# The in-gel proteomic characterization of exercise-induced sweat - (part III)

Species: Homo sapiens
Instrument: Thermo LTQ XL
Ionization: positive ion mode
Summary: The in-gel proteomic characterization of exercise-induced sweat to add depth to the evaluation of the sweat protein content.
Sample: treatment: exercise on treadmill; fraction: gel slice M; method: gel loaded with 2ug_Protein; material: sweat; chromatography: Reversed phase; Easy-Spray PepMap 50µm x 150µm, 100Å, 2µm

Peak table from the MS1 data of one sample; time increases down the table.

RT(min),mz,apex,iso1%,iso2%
24.93,545.039,2.3e4,-,-
24.93,1051.147,1.7e4,-,-
25.04,704.381,4.1e4,-,-
25.04,543.042,1.7e4,-,-
25.15,874.641,2.6e4,64,-
25.15,854.361,1.8e4,-,-
25.27,870.354,1.9e4,-,-
25.53,617.018,3.6e4,-,-
25.53,611.000,3.6e4,-,-
25.53,624.808,3.5e4,-,-
25.53,599.007,2.8e4,-,-
25.53,618.995,2.7e4,-,-
25.53,823.374,2.3e4,-,-
25.53,639.000,1.8e4,-,-
25.53,1108.354,1.7e4,-,-
25.53,634.959,1.4e4,-,-
25.53,793.316,1.1e4,-,-
25.53,724.992,1.0e4,-,-
25.53,555.043,8.3e3,-,-
25.65,792.115,3.7e4,-,-
25.65,593.823,3.3e4,-,-
25.65,860.131,3.1e4,-,-
25.65,823.624,2.8e4,-,-
25.65,865.624,2.7e4,-,-
25.65,660.354,2.5e4,-,-
25.65,893.645,2.0e4,-,-
25.65,646.977,9.9e3,-,-
25.78,612.995,8.7e3,-,-
25.78,604.058,6.8e3,-,-
25.91,1021.186,1.4e4,-,-
25.91,518.294,1.0e4,-,-
26.04,872.635,2.6e4,-,-
26.04,473.089,1.5e4,-,-
26.17,896.382,2.5e4,-,-
26.17,1193.172,2.3e4,-,-
26.17,360.026,1.4e4,-,-
26.31,592.805,4.6e4,90,-
26.31,737.380,3.7e4,-,-
26.31,697.756,2.8e4,54,-
26.31,850.462,2.2e4,-,-
26.31,668.145,2.0e4,-,-
26.31,602.240,1.2e4,-,-
26.31,787.302,7.6e3,-,-
26.43,1148.497,2.3e4,217,-
26.43,880.388,2.1e4,-,-
26.43,875.880,1.4e4,151,-
26.43,559.122,1.0e4,-,-
26.43,489.054,9.2e3,-,-
26.55,1151.851,3.2e4,-,-
26.55,1152.183,2.0e4,111,-
26.55,615.803,1.9e4,96,-
26.55,878.394,1.7e4,-,-
26.55,841.890,1.6e4,-,-
26.67,867.392,4.6e4,-,-
26.67,705.315,4.2e4,-,-
26.67,801.412,3.8e4,-,-
26.67,507.218,3.7e4,-,-
26.67,700.364,3.7e4,-,-
26.67,711.320,3.7e4,-,-
26.67,586.321,3.7e4,-,-
26.67,409.034,3.5e4,-,-
26.67,670.346,3.4e4,-,-
26.67,711.834,3.4e4,-,-
26.67,479.223,3.0e4,-,-
26.67,668.825,2.8e4,-,-
26.67,701.823,2.5e4,-,-
26.67,400.254,2.3e4,-,-
26.67,727.820,2.0e4,-,-
26.67,876.129,2.0e4,145,-
26.67,443.224,1.9e4,-,-
26.67,710.817,1.8e4,-,-
26.67,716.809,1.6e4,-,-
26.67,878.645,1.4e4,-,-
26.67,705.354,1.3e4,-,-
26.67,578.289,1.3e4,-,-
26.67,771.397,1.2e4,-,-
26.67,798.619,1.0e4,-,-
26.67,618.813,8.6e3,-,-
26.79,357.066,1.9e4,-,-
26.79,387.052,1.3e4,-,-
26.79,425.000,6.9e3,-,-
26.92,446.119,8.4e3,-,-
27.05,666.128,1.2e4,-,-
27.18,707.370,2.2e4,108,-
27.18,912.069,1.3e4,-,-
27.31,865.629,3.2e4,-,-
27.31,865.380,2.9e4,-,-
27.31,879.355,1.1e4,-,-
27.31,447.115,5.1e3,-,-
27.44,888.306,2.3e4,-,-
27.44,559.019,2.3e4,-,-
27.44,936.986,2.1e4,84,-
27.44,548.306,1.7e4,-,-
27.44,561.017,1.2e4,-,-
27.44,1042.549,1.0e4,-,-
27.44,539.035,9.9e3,-,-
27.44,417.032,7.1e3,-,-
27.57,537.037,1.0e4,-,-
27.57,773.116,7.6e3,-,-
27.85,1066.496,3.9e4,66,-
27.85,504.938,3.4e4,-,-
27.85,584.064,1.7e4,-,-
27.85,505.102,8.0e3,-,-
27.85,710.376,7.2e3,-,-
27.85,351.050,6.2e3,-,-
27.85,366.139,5.6e3,-,-
27.98,684.122,2.6e4,-,-
27.98,529.058,1.4e4,-,-
27.98,856.132,9.3e3,-,-
27.98,507.076,8.6e3,-,-
27.98,369.121,7.3e3,-,-
27.98,562.082,6.6e3,-,-
28.12,550.322,8.2e3,-,-
28.25,868.631,1.7e4,97,-
28.25,400.984,5.0e3,-,-
28.38,371.314,1.4e4,-,-
28.38,432.884,9.0e3,-,-
28.38,758.894,6.9e3,-,-
28.63,760.347,4.4e4,-,-
28.63,556.223,4.2e4,-,-
28.63,752.867,4.1e4,-,-
28.63,645.330,3.5e4,-,-
28.63,665.339,3.3e4,-,-
28.63,415.182,3.3e4,-,-
28.63,729.375,3.0e4,-,-
28.63,400.181,2.4e4,-,-
28.63,469.191,2.2e4,-,-
28.63,942.495,2.0e4,-,-
28.63,547.284,1.7e4,-,-
28.63,572.303,1.6e4,-,-
28.63,355.160,1.2e4,-,-
28.63,426.233,9.9e3,-,-
28.63,521.777,8.5e3,-,-
28.73,849.393,3.6e4,-,-
28.73,962.477,2.2e4,-,-
28.73,1288.601,1.6e4,-,-
28.98,684.120,2.5e4,-,-
28.98,706.104,1.8e4,-,-
28.98,675.027,7.1e3,-,-
28.98,697.011,6.7e3,-,-
29.11,724.846,1.1e4,-,-
29.11,871.399,1.0e4,-,-
29.11,588.826,7.2e3,-,-
29.24,661.338,3.4e4,-,-
29.24,681.351,1.1e4,-,-
29.24,857.882,1.0e4,-,-
29.36,1070.569,2.7e4,56,-
29.36,895.129,8.0e3,-,-
29.36,893.142,6.1e3,-,-
29.36,372.318,4.5e3,-,-
29.36,466.009,3.9e3,-,-
29.50,400.916,2.6e4,76,-
29.50,505.239,1.8e4,-,-
29.50,710.373,6.0e3,-,-
29.63,698.418,2.2e4,-,-
29.75,661.685,3.8e4,-,-
29.75,991.523,2.8e4,-,-
29.75,471.073,2.6e4,-,-
29.75,817.439,2.3e4,-,-
29.75,515.299,1.2e4,-,-
29.75,720.052,8.5e3,-,-
29.75,504.938,4.8e3,104,-
29.75,578.125,4.1e3,-,-
29.89,358.160,4.1e4,-,-
29.89,415.181,3.8e4,-,-
29.89,858.416,3.7e4,-,-
29.89,599.291,3.0e4,-,-
29.89,744.018,2.2e4,-,-
29.89,487.202,2.1e4,-,-
29.89,633.363,2.0e4,-,-
29.89,556.222,2.0e4,-,-
29.89,762.384,1.8e4,-,-
29.89,457.228,1.2e4,-,-
29.89,393.296,4.3e3,-,-
30.01,860.636,7.6e3,84,-
30.14,735.014,5.3e3,-,-
30.14,708.077,4.8e3,-,-
30.28,785.871,2.9e4,-,-
30.28,889.423,2.6e4,-,-
30.28,684.122,2.5e4,-,-
30.28,523.916,2.1e4,-,-
30.28,1017.484,1.9e4,-,-
30.28,706.104,1.5e4,-,-
30.28,590.294,1.5e4,-,-
30.28,373.080,8.3e3,-,-
30.28,447.115,4.8e3,-,-
30.41,358.065,3.6e3,-,-
30.54,1006.518,2.7e4,66,-
30.54,882.406,2.6e4,-,-
30.54,730.726,5.6e3,-,-
30.54,369.176,4.6e3,-,-
30.67,651.784,3.2e4,70,-
30.67,700.004,2.5e4,-,-
30.80,737.391,3.1e4,-,-
30.80,675.028,1.0e4,-,-
30.80,463.995,5.9e3,-,-
30.93,914.405,2.3e4,69,-
30.93,841.323,1.5e4,-,-
30.93,582.317,1.5e4,-,-
30.93,697.011,1.1e4,-,-
